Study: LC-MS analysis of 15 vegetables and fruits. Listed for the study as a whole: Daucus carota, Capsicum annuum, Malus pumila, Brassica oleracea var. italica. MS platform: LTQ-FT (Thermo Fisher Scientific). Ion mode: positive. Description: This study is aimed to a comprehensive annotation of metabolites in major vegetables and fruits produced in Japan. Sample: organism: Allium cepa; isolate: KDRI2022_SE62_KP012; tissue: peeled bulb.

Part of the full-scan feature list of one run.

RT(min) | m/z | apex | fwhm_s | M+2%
88.24 | 458.279 | 2.6e3 | 19 | -
88.30 | 520.344 | 4.2e3 | 42 | -
88.30 | 282.278 | 2.7e3 | 26 | -
88.35 | 522.286 | 6.0e3 | 55 | -
88.35 | 254.089 | 3.8e3 | 55 | -
88.47 | 338.343 | 2.1e3 | 23 | -
88.53 | 747.087 | 1.1e4 | 135 | -
88.53 | 675.326 | 3.9e3 | 29 | -
88.58 | 752.515 | 9.4e3 | 20 | -
88.58 | 355.320 | 5.2e3 | 155 | -
88.58 | 747.869 | 3.9e3 | 39 | -
88.64 | 653.524 | 6.7e3 | 131 | -
88.64 | 327.078 | 3.3e3 | 23 | -
88.64 | 524.308 | 3.0e3 | 46 | -
88.64 | 274.092 | 2.4e3 | 97 | -
88.74 | 613.791 | 8.3e3 | 21 | -
88.74 | 681.472 | 5.0e3 | 15 | -
88.79 | 508.303 | 4.1e3 | 91 | -
88.79 | 440.269 | 3.0e3 | 15 | -
88.85 | 843.094 | 9.9e3 | 67 | -
88.85 | 671.964 | 9.2e3 | 47 | -
88.85 | 685.198 | 7.7e3 | 21 | -
88.85 | 408.275 | 3.7e3 | 48 | -
88.85 | 270.097 | 3.1e3 | 74 | -
88.94 | 708.492 | 9.2e3 | 23 | -
88.94 | 438.270 | 3.2e3 | 45 | -
88.99 | 354.931 | 3.9e3 | 147 | -
88.99 | 654.523 | 3.7e3 | 56 | -
88.99 | 454.265 | 2.5e3 | 29 | -
89.05 | 680.480 | 1.2e4 | 573 | -
89.05 | 447.218 | 2.9e3 | 29 | -
89.05 | 398.239 | 1.7e3 | 19 | -
89.11 | 297.242 | 1.4e4 | 421 | -
89.11 | 675.327 | 3.3e3 | 32 | -
89.17 | 412.256 | 2.5e3 | 39 | -
89.23 | 611.606 | 4.9e3 | 33 | -
89.23 | 695.506 | 4.2e3 | 46 | -
89.23 | 346.281 | 3.2e3 | 22 | -
89.23 | 466.269 | 3.0e3 | 26 | -
89.28 | 681.486 | 4.2e3 | 23 | -
89.28 | 392.230 | 4.0e3 | 36 | -
89.28 | 466.262 | 3.3e3 | 27 | -
89.32 | 664.460 | 1.9e4 | 34 | -
89.32 | 415.016 | 5.0e3 | 27 | -
89.32 | 750.989 | 4.5e3 | 53 | -
89.32 | 410.238 | 3.6e3 | 41 | -
89.32 | 520.346 | 3.2e3 | 20 | -
89.32 | 468.278 | 2.9e3 | 32 | -
89.32 | 375.258 | 2.9e3 | 58 | -
89.32 | 653.606 | 2.3e3 | 28 | -
89.36 | 964.823 | 9.4e3 | 83 | -
89.36 | 959.671 | 8.1e3 | 92 | -
89.36 | 313.237 | 3.0e3 | 55 | -
89.41 | 674.481 | 1.1e4 | 46 | -
89.41 | 540.296 | 2.9e3 | 23 | -
89.45 | 413.022 | 1.8e4 | 43 | -
89.45 | 300.988 | 7.1e3 | 43 | -
89.45 | 355.232 | 2.9e3 | 50 | -
89.45 | 503.038 | 2.2e3 | 22 | -
89.50 | 338.340 | 3.0e3 | 30 | -
89.50 | 271.226 | 2.9e3 | 33 | -
89.50 | 267.267 | 2.4e3 | 30 | -
89.56 | 506.325 | 6.1e3 | 30 | -
89.62 | 620.439 | 9.5e3 | 23 | -
89.70 | 563.831 | 3.5e3 | 23 | -
89.76 | 251.005 | 7.6e3 | 33 | -
89.76 | 846.061 | 5.7e3 | 26 | -
89.76 | 681.484 | 4.8e3 | 30 | -
89.76 | 747.862 | 4.2e3 | 26 | -
89.76 | 1074.323 | 4.1e3 | 30 | -
89.76 | 339.232 | 3.3e3 | 37 | -
89.76 | 372.276 | 3.0e3 | 26 | -
89.76 | 429.204 | 2.5e3 | 22 | -
89.82 | 450.266 | 3.4e3 | 85 | -
89.82 | 436.254 | 3.2e3 | 85 | -
89.82 | 698.208 | 2.5e3 | 26 | -
89.88 | 420.261 | 3.6e3 | 39 | -
89.94 | 695.493 | 6.8e3 | 26 | -
89.94 | 654.531 | 5.5e3 | 34 | -
89.94 | 673.645 | 3.0e3 | 45 | -
89.99 | 300.289 | 1.6e4 | 69 | -
89.99 | 354.930 | 4.0e3 | 16 | -
90.06 | 576.411 | 1.0e4 | 31 | -
90.06 | 329.288 | 7.7e3 | 744 | -
90.06 | 468.306 | 5.4e3 | 19 | -
90.06 | 311.222 | 3.5e3 | 27 | -
90.13 | 843.095 | 1.2e4 | 21 | -
90.13 | 681.490 | 5.7e3 | 31 | -
90.13 | 428.337 | 5.5e3 | 132 | -
90.13 | 510.289 | 4.1e3 | 46 | -
90.13 | 344.269 | 3.4e3 | 111 | -
90.13 | 450.273 | 3.4e3 | 31 | -
90.20 | 645.588 | 5.2e3 | 70 | -
90.20 | 667.501 | 2.7e3 | 20 | -
90.33 | 1072.324 | 4.3e3 | 31 | -
90.39 | 667.176 | 5.0e3 | 100 | -
90.39 | 484.274 | 3.8e3 | 107 | -
90.45 | 615.790 | 7.1e3 | 268 | -
90.45 | 681.480 | 5.6e3 | 26 | -
90.45 | 295.226 | 4.6e3 | 94 | -
